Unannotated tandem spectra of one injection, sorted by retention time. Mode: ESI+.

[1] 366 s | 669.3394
{"mz_array": [669.3376, 392.2471, 391.2420, 375.2346, 374.2340, 373.2309, 371.2137, 355.2188, 353.0832, 337.1100], "intensity_array": [19, 8, 35, 3, 18, 100, 3, 13, 4, 7]}

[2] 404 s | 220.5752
{"mz_array": [216.0285, 215.0244, 209.0286, 197.0145, 179.0036, 168.9962, 163.0755, 161.9976, 160.9909, 151.9885, 150.9860, 148.9888, 117.0021, 106.0416, 105.0344, 95.0484, 77.0415], "intensity_array": [6, 100, 3, 57, 26, 8, 3, 3, 17, 4, 29, 3, 4, 5, 80, 14, 6]}

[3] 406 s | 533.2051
{"mz_array": [522.1549, 521.1504, 505.1475, 504.1448, 503.1413, 400.1179, 399.1149, 381.1036, 363.1345, 362.1312, 319.0522, 301.1118, 249.0991, 240.0933, 215.0245, 197.0153, 179.0035, 164.0804, 163.0769, 149.0609, 106.0374, 105.0344], "intensity_array": [9, 26, 5, 25, 79, 13, 50, 12, 9, 74, 4, 30, 4, 4, 15, 7, 5, 12, 100, 7, 6, 90]}

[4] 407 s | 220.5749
{"mz_array": [216.0302, 215.0244, 211.0318, 201.0089, 198.0172, 197.0135, 179.0023, 168.9971, 160.9921, 150.9852, 117.0013, 106.0381, 105.0354, 95.0503, 77.0399, 56.9672], "intensity_array": [5, 100, 4, 4, 6, 60, 33, 11, 13, 23, 3, 7, 85, 29, 12, 3]}

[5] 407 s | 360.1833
{"mz_array": [215.0247, 197.0139, 179.0033, 164.0801, 163.0771, 106.0379, 105.0344], "intensity_array": [12, 7, 5, 10, 100, 6, 99]}

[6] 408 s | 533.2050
{"mz_array": [522.1551, 521.1512, 505.1449, 504.1447, 503.1417, 400.1174, 399.1143, 381.1042, 363.1340, 362.1313, 319.0526, 301.1121, 295.0871, 261.0802, 249.1000, 215.0244, 197.0145, 164.0801, 163.0770, 149.0605, 106.0385, 105.0343], "intensity_array": [11, 35, 6, 27, 83, 11, 56, 10, 10, 81, 11, 32, 4, 6, 4, 15, 8, 12, 100, 6, 6, 82]}

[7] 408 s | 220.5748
{"mz_array": [216.0316, 215.0244, 212.9844, 198.0180, 197.0140, 184.0065, 180.0065, 179.0036, 168.9965, 163.0780, 160.9917, 151.9883, 150.9866, 117.0045, 106.0390, 105.0348, 95.0495, 77.0402], "intensity_array": [7, 74, 3, 4, 67, 4, 4, 39, 9, 4, 14, 3, 26, 4, 6, 100, 15, 10]}

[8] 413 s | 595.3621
{"mz_array": [595.3592, 593.6873, 593.3519, 539.2901, 495.2642, 451.2381, 407.2089, 363.1841, 291.2374, 247.2098, 221.1425, 188.1057, 177.1148, 166.0944, 165.0937, 147.0828, 144.0802, 133.0880, 124.0823, 121.0671, 102.0702, 89.0616], "intensity_array": [100, 27, 29, 3, 4, 11, 7, 4, 5, 11, 4, 3, 12, 6, 3, 3, 8, 21, 4, 8, 4, 13]}

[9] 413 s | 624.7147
{"mz_array": [624.7089, 623.0396, 622.0377, 558.0247, 540.0135, 477.9958], "intensity_array": [9, 19, 100, 4, 11, 4]}

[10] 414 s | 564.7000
{"mz_array": [562.5082, 562.4166, 561.5056, 561.4146, 539.3002, 495.2734, 451.2419, 407.2158, 363.1900, 291.2409, 247.2131, 243.1297, 177.1182, 166.0960, 165.0959, 147.0849, 144.0814, 133.0904, 124.0848, 121.0691, 89.0624, 85.1044], "intensity_array": [33, 41, 40, 78, 12, 20, 43, 42, 13, 29, 46, 12, 62, 21, 16, 16, 22, 100, 21, 33, 69, 16]}

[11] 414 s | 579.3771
{"mz_array": [569.3296, 539.2966, 495.2691, 452.2464, 451.2418, 408.2237, 407.2169, 363.1877, 291.2401, 247.2135, 221.1464, 188.1112, 177.1177, 166.0959, 165.0967, 147.0849, 144.0819, 133.0903, 124.0846, 121.0687, 89.0626, 87.0464], "intensity_array": [14, 17, 38, 18, 43, 14, 45, 15, 30, 54, 15, 16, 62, 25, 25, 21, 38, 100, 25, 54, 70, 16]}

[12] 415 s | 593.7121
{"mz_array": [591.4138, 495.2692, 451.2445, 407.2173, 363.1870, 291.2423, 247.2134, 221.1457, 188.1079, 177.1186, 166.0957, 165.0961, 147.0852, 146.0973, 144.0828, 134.0929, 133.0898, 124.0850, 121.0689, 102.0708, 89.0622], "intensity_array": [13, 24, 42, 33, 15, 27, 45, 14, 17, 58, 22, 24, 18, 15, 26, 11, 100, 18, 48, 14, 54]}

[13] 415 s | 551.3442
{"mz_array": [551.3394, 549.6676, 549.3320, 495.2705, 452.2453, 451.2439, 407.2161, 291.2412, 247.2142, 221.1441, 193.1289, 184.0781, 177.1181, 166.0957, 165.0955, 147.0856, 144.0817, 133.0900, 124.0844, 121.0677, 89.0626, 85.1033], "intensity_array": [100, 67, 69, 9, 5, 14, 11, 9, 14, 5, 5, 5, 13, 6, 5, 5, 6, 23, 5, 15, 20, 4]}

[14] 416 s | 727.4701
{"mz_array": [727.4619, 725.4586, 724.9571, 724.4518, 495.2725, 451.2448, 407.2189, 291.2425, 248.2170, 247.2148, 221.1458, 188.1098, 177.1191, 166.0968, 165.0968, 147.0859, 144.0822, 133.0907, 124.0852, 121.0694, 102.0710, 89.0631], "intensity_array": [100, 3, 5, 6, 2, 3, 2, 5, 2, 7, 2, 1, 7, 3, 2, 2, 3, 13, 2, 4, 2, 6]}

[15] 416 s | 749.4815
{"mz_array": [749.4754, 747.4744, 746.9733, 746.4658, 495.2747, 451.2469, 407.2187, 291.2428, 248.2175, 247.2145, 221.1470, 188.1102, 177.1186, 166.0961, 165.0979, 147.0859, 144.0829, 133.0909, 124.0850, 121.0694, 102.0720, 89.0632], "intensity_array": [100, 3, 6, 6, 2, 3, 3, 6, 2, 7, 2, 2, 6, 3, 3, 2, 3, 12, 2, 3, 2, 6]}

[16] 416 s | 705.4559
{"mz_array": [705.4475, 703.4437, 702.9429, 702.4380, 495.2726, 451.2473, 407.2184, 366.1513, 365.1489, 291.2421, 247.2144, 221.1473, 177.1185, 166.0973, 165.0975, 147.0852, 144.0829, 133.0907, 124.0856, 121.0690, 102.0710, 89.0629], "intensity_array": [100, 3, 6, 7, 2, 3, 2, 2, 13, 5, 7, 2, 6, 3, 2, 2, 2, 12, 2, 3, 2, 6]}

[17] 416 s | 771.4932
{"mz_array": [771.4895, 769.9886, 769.4936, 768.9894, 768.4794, 495.2743, 451.2454, 407.2180, 291.2430, 247.2145, 221.1469, 188.1102, 177.1187, 166.0967, 165.0982, 147.0856, 144.0828, 133.0910, 124.0846, 121.0690, 89.0628, 85.1049], "intensity_array": [100, 1, 4, 5, 5, 2, 3, 3, 5, 8, 2, 3, 6, 4, 2, 2, 4, 11, 2, 2, 6, 1]}

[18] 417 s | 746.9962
{"mz_array": [495.2749, 483.3853, 451.2460, 407.2178, 292.2470, 291.2415, 247.2151, 221.1462, 210.1252, 188.1111, 177.1188, 175.1018, 166.0962, 165.0970, 147.0861, 144.0824, 133.0907, 131.0749, 124.0853, 121.0689, 89.0629, 85.1036], "intensity_array": [14, 10, 21, 16, 11, 60, 63, 17, 15, 16, 57, 11, 27, 18, 12, 30, 100, 9, 10, 20, 48, 10]}

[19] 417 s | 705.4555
{"mz_array": [705.4509, 703.4462, 702.9438, 702.4409, 495.2765, 451.2484, 407.2199, 365.1504, 291.2440, 247.2160, 221.1471, 188.1106, 177.1196, 166.0981, 165.0975, 147.0868, 144.0830, 133.0914, 124.0863, 121.0699, 89.0631, 85.1046], "intensity_array": [100, 3, 5, 7, 2, 2, 2, 7, 5, 7, 1, 1, 5, 3, 2, 1, 3, 10, 2, 3, 6, 1]}

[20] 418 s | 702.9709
{"mz_array": [495.2744, 451.2473, 407.2207, 365.1503, 291.2438, 248.2185, 247.2154, 221.1475, 188.1106, 177.1196, 166.0972, 165.0971, 149.1009, 147.0869, 144.0830, 133.0914, 131.0755, 124.0853, 121.0693, 102.0716, 89.0632, 85.1046], "intensity_array": [19, 26, 20, 41, 46, 14, 62, 18, 19, 52, 31, 21, 10, 18, 38, 100, 11, 14, 31, 10, 50, 12]}

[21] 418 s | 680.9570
{"mz_array": [495.2740, 451.2485, 407.2199, 366.1540, 365.1506, 338.1215, 337.1187, 291.2433, 248.2187, 247.2148, 221.1476, 188.1107, 177.1196, 166.0976, 165.0970, 147.0861, 144.0824, 133.0915, 124.0860, 121.0701, 102.0724, 89.0634], "intensity_array": [12, 19, 17, 21, 100, 9, 43, 31, 8, 43, 8, 9, 32, 14, 12, 11, 22, 68, 8, 23, 9, 39]}

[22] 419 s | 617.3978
{"mz_array": [617.3934, 615.3875, 614.8864, 614.3856, 558.0382, 540.0249, 495.2752, 478.0082, 451.2478, 407.2190, 291.2436, 247.2154, 221.1468, 177.1189, 166.0973, 165.0981, 147.0865, 144.0830, 133.0912, 121.0696, 102.0721, 89.0633], "intensity_array": [100, 3, 7, 10, 2, 5, 1, 2, 2, 2, 3, 5, 1, 3, 2, 1, 1, 2, 7, 4, 1, 4]}

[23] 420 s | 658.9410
{"mz_array": [495.2729, 451.2466, 407.2182, 365.1514, 291.2434, 248.2177, 247.2157, 221.1467, 188.1102, 177.1192, 166.0973, 165.0979, 149.1022, 147.0860, 144.0825, 135.0862, 133.0909, 124.0846, 121.0696, 89.0630, 87.0480, 85.1053], "intensity_array": [18, 26, 25, 23, 43, 16, 68, 13, 14, 60, 30, 19, 15, 24, 38, 10, 100, 18, 39, 58, 10, 13]}

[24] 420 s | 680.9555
{"mz_array": [495.2722, 451.2468, 407.2208, 366.1534, 365.1499, 338.1226, 337.1180, 291.2427, 247.2155, 221.1471, 188.1118, 177.1190, 166.0966, 165.0976, 155.1059, 147.0864, 144.0826, 133.0913, 124.0859, 121.0692, 102.0713, 89.0632], "intensity_array": [4, 8, 7, 25, 100, 8, 44, 14, 19, 5, 4, 12, 8, 7, 4, 7, 9, 27, 4, 8, 5, 14]}

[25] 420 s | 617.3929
{"mz_array": [617.3909, 615.3875, 614.8831, 614.3809, 558.0345, 540.0242, 478.0050, 476.0096, 451.2456, 407.2179, 393.9843, 319.2365, 291.2423, 247.2147, 177.1185, 165.0971, 147.0857, 144.0818, 133.0908, 121.0689, 102.0712, 89.0627], "intensity_array": [100, 4, 6, 9, 3, 7, 3, 2, 2, 2, 2, 4, 2, 4, 4, 2, 1, 2, 7, 3, 1, 4]}

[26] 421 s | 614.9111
{"mz_array": [495.2731, 451.2433, 407.2171, 320.2386, 319.2348, 291.2415, 248.2176, 247.2153, 221.1458, 188.1105, 177.1186, 166.0970, 165.0969, 149.1012, 147.0858, 144.0827, 133.0903, 124.0846, 121.0688, 102.0718, 89.0626, 87.0473], "intensity_array": [14, 19, 17, 19, 100, 32, 9, 52, 10, 14, 48, 24, 22, 17, 17, 31, 67, 12, 33, 17, 64, 8]}

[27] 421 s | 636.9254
{"mz_array": [633.4347, 495.2717, 451.2457, 407.2177, 363.1892, 338.1187, 337.1163, 291.2411, 248.2179, 247.2141, 221.1454, 188.1109, 177.1182, 166.0966, 165.0961, 149.1010, 147.0861, 144.0827, 133.0911, 124.0841, 121.0691, 89.0625], "intensity_array": [22, 15, 20, 14, 10, 33, 100, 26, 15, 44, 10, 12, 34, 22, 11, 14, 11, 22, 77, 11, 37, 40]}

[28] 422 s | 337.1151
{"mz_array": [337.1140, 335.2025, 215.0299, 197.0211, 163.0792, 151.1036, 105.0374], "intensity_array": [100, 8, 8, 5, 4, 4, 10]}

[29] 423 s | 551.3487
{"mz_array": [551.3475, 549.6705, 549.3413, 548.8404, 548.3379, 539.3008, 495.2697, 451.2450, 407.2166, 291.2425, 271.1608, 248.2175, 247.2154, 177.1187, 166.0970, 149.1005, 147.0845, 144.0797, 135.0850, 133.0905, 121.0683, 89.0631], "intensity_array": [100, 1, 6, 10, 12, 1, 2, 2, 2, 2, 1, 2, 4, 4, 2, 2, 2, 1, 1, 7, 5, 7]}

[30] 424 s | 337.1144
{"mz_array": [337.1137, 335.1967, 215.0269, 197.0191, 151.1174, 105.0369], "intensity_array": [100, 13, 5, 6, 4, 5]}

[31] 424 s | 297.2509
{"mz_array": [251.2430, 184.1477, 183.1434, 170.1681, 169.1635, 169.1272, 155.1491, 153.1321, 151.1545, 141.1310, 135.1206, 123.1209, 121.1052, 113.0629, 109.1050, 107.0889, 105.0745, 97.1044, 95.0882, 93.0723, 83.0890, 81.0725], "intensity_array": [12, 9, 100, 5, 31, 16, 6, 4, 5, 5, 10, 5, 6, 5, 12, 5, 4, 4, 24, 7, 4, 15]}

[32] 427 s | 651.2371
{"mz_array": [649.4659, 371.2216, 353.2096, 338.1174, 337.1140], "intensity_array": [12, 5, 4, 19, 100]}

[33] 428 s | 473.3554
{"mz_array": [473.3578, 471.3067, 428.3358, 427.3304, 381.3248, 371.2138, 340.2844, 273.1107, 231.0910, 149.0631, 133.0912, 89.0624], "intensity_array": [100, 2, 1, 4, 2, 1, 2, 1, 1, 1, 2, 2]}

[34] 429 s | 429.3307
{"mz_array": [429.3298, 427.3197, 427.2641, 406.2674, 371.2166, 370.1820, 369.1863, 324.3347, 287.2118, 277.1050, 145.1091, 133.0986, 105.0742, 105.0372, 89.0625], "intensity_array": [100, 2, 1, 1, 2, 1, 4, 3, 1, 2, 2, 1, 1, 3, 1]}

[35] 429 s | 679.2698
{"mz_array": [677.4645, 367.1491, 366.1497, 365.1462, 338.1176, 337.1145, 133.0893], "intensity_array": [6, 4, 21, 100, 8, 47, 3]}

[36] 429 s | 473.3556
{"mz_array": [473.3585, 471.3036, 427.3355, 382.3306, 381.3219, 371.2220, 333.1960, 277.1028, 251.0859, 239.0633, 221.0501, 173.1044, 144.0849, 133.0918, 105.0388, 89.0630, 85.1043], "intensity_array": [100, 2, 3, 1, 2, 3, 2, 3, 1, 2, 3, 2, 2, 4, 2, 5, 2]}

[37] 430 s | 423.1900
{"mz_array": [423.1897, 421.2962, 420.2940, 372.2231, 371.2226, 353.2090, 339.2115, 302.1469, 301.1490, 180.9955, 163.0755, 162.9830, 153.0006, 133.0868, 105.0362, 89.0614], "intensity_array": [100, 9, 33, 4, 16, 11, 2, 4, 37, 10, 3, 3, 4, 3, 5, 4]}

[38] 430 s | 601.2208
{"mz_array": [601.2206, 599.3698, 598.3881, 480.1817, 479.1830, 382.1088, 381.1052, 365.1463, 261.2297, 261.1178, 234.0883, 233.0850, 177.1176, 166.0947, 163.0816, 149.0633, 144.0820, 133.0890, 124.0850, 121.0683, 89.0614, 85.1039], "intensity_array": [100, 3, 1, 1, 3, 5, 23, 3, 1, 2, 3, 18, 1, 1, 2, 1, 1, 3, 1, 1, 1, 1]}

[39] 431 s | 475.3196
{"mz_array": [475.3197, 473.3573, 472.8154, 472.3114, 450.7965, 251.0891, 149.0665, 133.0905, 105.0351, 89.0628, 85.1053], "intensity_array": [100, 68, 14, 19, 2, 3, 2, 4, 3, 7, 2]}

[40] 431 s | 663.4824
{"mz_array": [663.4831, 661.9164, 661.4674, 407.2169, 367.1541, 366.1505, 365.1459, 337.1143, 319.2314, 305.2545, 261.2264, 184.0786, 177.1186, 133.0909, 121.0671, 89.0624, 85.1057], "intensity_array": [100, 3, 11, 1, 1, 2, 13, 1, 1, 1, 1, 2, 1, 1, 1, 1, 1]}

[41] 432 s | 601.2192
{"mz_array": [601.2200, 599.3690, 480.1840, 479.1806, 421.1361, 409.1338, 382.1068, 381.1048, 365.1453, 261.2272, 261.1161, 234.0875, 233.0847, 177.1167, 163.0796, 149.0653, 133.0898, 105.0355, 89.0625], "intensity_array": [100, 2, 2, 11, 1, 1, 4, 21, 2, 1, 2, 2, 18, 1, 1, 1, 3, 1, 1]}

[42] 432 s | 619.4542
{"mz_array": [619.4550, 617.8875, 617.4379, 558.0306, 541.0238, 540.0193, 478.0025, 476.0050, 457.9945, 455.9974, 415.9817, 413.9870, 395.9730, 393.9803, 373.9724, 353.9638, 351.9679, 331.9641, 319.2328, 289.9515, 133.0898, 125.9953], "intensity_array": [100, 1, 7, 9, 2, 26, 9, 4, 2, 3, 3, 3, 1, 4, 1, 1, 2, 2, 1, 1, 1, 1]}

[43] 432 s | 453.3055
{"mz_array": [453.3049, 451.2983, 450.7997, 450.2956, 428.2818, 371.2204, 353.2108, 333.1960, 296.2005, 251.0868, 251.0606, 241.2219, 218.1051, 149.0638, 135.1201, 133.0887, 89.0622], "intensity_array": [100, 10, 20, 37, 2, 2, 2, 2, 2, 5, 3, 5, 3, 3, 2, 8, 9]}

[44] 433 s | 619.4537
{"mz_array": [619.4550, 617.8881, 617.4380, 617.3903, 559.0363, 558.0317, 541.0222, 540.0190, 478.0010, 476.0052, 457.9951, 455.9977, 415.9828, 413.9866, 395.9756, 393.9817, 353.9648, 351.9678, 331.9615, 290.9353, 289.9521, 133.0876], "intensity_array": [100, 1, 5, 1, 1, 7, 2, 20, 8, 4, 1, 3, 3, 3, 1, 3, 1, 1, 2, 1, 1, 1]}

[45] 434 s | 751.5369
{"mz_array": [751.5367, 749.5170, 749.4626, 133.0889, 89.0620], "intensity_array": [100, 1, 1, 1, 1]}

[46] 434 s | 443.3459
{"mz_array": [443.3459, 441.3285, 133.0896, 89.0611], "intensity_array": [100, 10, 1, 1]}

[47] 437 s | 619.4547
{"mz_array": [619.4548, 617.4366, 558.0298, 541.0228, 540.0195, 478.0012, 476.0054, 455.9983, 415.9832, 413.9869, 393.9796, 351.9701, 331.9611, 289.9502], "intensity_array": [100, 1, 3, 1, 9, 3, 2, 2, 1, 1, 1, 1, 1, 1]}

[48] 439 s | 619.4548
{"mz_array": [619.4552, 617.4366, 558.0300, 541.0208, 540.0195, 478.0011, 476.0063, 455.9973, 415.9836, 413.9858, 393.9786, 331.9634], "intensity_array": [100, 1, 3, 1, 7, 2, 1, 1, 1, 1, 1, 1]}

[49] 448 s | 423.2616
{"mz_array": [237.0588, 199.0056, 181.9981, 180.9947, 162.9836, 152.9991, 134.9878], "intensity_array": [5, 16, 4, 100, 33, 44, 10]}

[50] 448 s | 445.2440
{"mz_array": [445.2441, 443.3455, 389.1801, 333.1157, 315.1048, 259.0412, 179.0729], "intensity_array": [28, 100, 12, 6, 9, 7, 9]}

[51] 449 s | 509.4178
{"mz_array": [507.3186, 507.2122, 441.1672, 385.1031, 369.1810, 367.0902, 339.0953, 327.2115, 297.2031, 296.7011, 296.2024, 288.9047, 283.1831, 257.0504, 205.0972, 177.1165, 133.0891, 127.1535, 117.0949, 89.0621, 85.1036, 71.0849], "intensity_array": [25, 8, 19, 11, 10, 18, 9, 10, 9, 40, 67, 7, 8, 9, 10, 37, 100, 10, 8, 100, 21, 10]}

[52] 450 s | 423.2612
{"mz_array": [237.0585, 199.0053, 181.9974, 180.9946, 162.9835, 152.9989, 134.9876], "intensity_array": [4, 17, 4, 100, 37, 48, 11]}

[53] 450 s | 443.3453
{"mz_array": [443.3454, 390.1832, 389.1799, 371.1695, 343.1740, 333.1156, 315.1051, 287.1099, 259.0413, 179.0725, 177.0336], "intensity_array": [100, 1, 6, 1, 1, 3, 4, 1, 3, 4, 1]}

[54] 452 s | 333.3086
{"mz_array": [215.0298, 151.1011, 150.0677, 149.0640, 133.0880, 105.0360, 89.0620, 85.1046], "intensity_array": [7, 5, 8, 100, 5, 23, 21, 6]}

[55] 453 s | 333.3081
{"mz_array": [215.0331, 150.0675, 149.0638, 105.0360, 89.0626, 85.1053], "intensity_array": [7, 11, 100, 37, 12, 7]}

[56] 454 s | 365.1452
{"mz_array": [365.1448, 362.7482, 362.2493, 321.1357, 277.1037, 251.0897, 243.1056, 207.0575, 181.0448, 126.0507, 98.9792], "intensity_array": [100, 18, 20, 7, 12, 12, 9, 8, 8, 6, 8]}

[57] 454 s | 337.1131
{"mz_array": [337.1133, 335.1948, 318.2166, 277.1021, 251.0847, 249.1255, 233.0703, 215.0324, 207.0599, 163.0313, 105.0365], "intensity_array": [100, 5, 6, 9, 11, 4, 5, 8, 9, 4, 10]}

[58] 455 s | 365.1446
{"mz_array": [365.1445, 362.7414, 277.1051, 251.0864, 230.1609, 215.0292, 177.0118, 161.0695], "intensity_array": [100, 4, 5, 12, 5, 6, 5, 8]}

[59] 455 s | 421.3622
{"mz_array": [239.1550, 237.0600, 199.0062, 195.1278, 180.9938, 177.1174, 162.9840, 152.9994, 134.9882, 133.0878, 109.1056, 105.0332, 89.0619], "intensity_array": [13, 4, 25, 4, 100, 4, 40, 49, 12, 24, 4, 4, 30]}

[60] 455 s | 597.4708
{"mz_array": [595.3891, 595.2661, 474.2292, 473.2252, 415.2656, 407.0651, 376.1599, 375.1526, 296.2043, 271.2646, 253.1120, 221.1447, 183.2157, 178.1199, 177.1151, 134.0937, 133.0893, 127.1526, 117.0919, 99.1188, 89.0621, 85.1039], "intensity_array": [6, 100, 6, 17, 4, 4, 8, 34, 8, 4, 4, 4, 13, 4, 23, 5, 97, 4, 5, 5, 50, 16]}

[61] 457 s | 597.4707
{"mz_array": [595.8735, 595.4152, 595.3657, 595.2668, 595.2038, 594.4055, 594.3746, 563.3279, 548.3661, 531.4087, 473.2244, 407.0691, 376.1571, 375.1510, 371.2317, 261.1154, 183.2150, 177.1160, 134.0942, 133.0892, 127.1511, 89.0615], "intensity_array": [5, 8, 9, 100, 9, 7, 5, 5, 6, 5, 16, 6, 6, 36, 5, 9, 5, 24, 5, 49, 5, 39]}

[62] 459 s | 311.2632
{"mz_array": [311.2630, 149.0634, 105.0357, 95.0518], "intensity_array": [41, 100, 50, 5]}

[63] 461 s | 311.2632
{"mz_array": [311.2622, 215.0296, 149.0635, 107.0878, 105.0365, 95.0528], "intensity_array": [16, 5, 100, 6, 59, 7]}

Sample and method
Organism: Homo sapiens
MS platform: maXis
Preparation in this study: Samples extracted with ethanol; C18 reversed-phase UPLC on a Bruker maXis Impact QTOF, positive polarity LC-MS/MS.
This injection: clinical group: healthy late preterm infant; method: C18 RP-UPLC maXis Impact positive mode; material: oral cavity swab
